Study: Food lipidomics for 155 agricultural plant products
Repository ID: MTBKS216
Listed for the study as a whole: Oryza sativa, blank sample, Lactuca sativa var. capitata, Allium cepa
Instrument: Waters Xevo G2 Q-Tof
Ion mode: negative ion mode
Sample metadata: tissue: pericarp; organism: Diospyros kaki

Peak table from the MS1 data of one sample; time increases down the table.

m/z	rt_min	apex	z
1063.914	5.58	6.3e2	-
594.439	5.59	2.4e3	-
615.471	5.59	6.4e2	-
176.843	5.60	1.2e3	-
669.460	5.64	6.7e2	-
1053.736	5.66	1.7e3	1
219.846	5.66	7.3e2	-
637.593	5.66	5.6e2	-
881.653	5.67	3.3e3	1
898.657	5.67	7.4e2	-
871.633	5.68	8.2e2	1
883.665	5.68	6.0e2	-
109.035	5.68	6.0e2	-
1053.727	5.69	1.5e3	-
871.617	5.69	7.4e2	-
743.619	5.70	1.4e3	1
726.628	5.70	1.0e3	-
873.627	5.70	7.0e2	1
840.606	5.70	6.3e2	1
716.600	5.71	7.4e2	-
680.629	5.71	7.0e2	-
669.448	5.71	5.8e2	-
588.467	5.71	6.9e2	-
1079.751	5.72	1.1e3	1
587.473	5.72	5.7e2	-
1029.732	5.72	5.2e2	-
219.845	5.72	7.9e2	-
908.680	5.74	8.5e2	-
180.839	5.74	6.9e2	-
197.805	5.76	5.9e2	-
916.713	5.77	2.0e3	1
906.683	5.77	1.3e3	1
423.422	5.78	1.1e4	1
933.708	5.78	1.1e3	1
870.708	5.78	8.5e2	1
1030.678	5.78	6.4e2	1
824.617	5.78	6.3e2	-
695.462	5.80	9.3e2	-
955.729	5.80	5.6e2	-
176.845	5.81	1.1e3	-
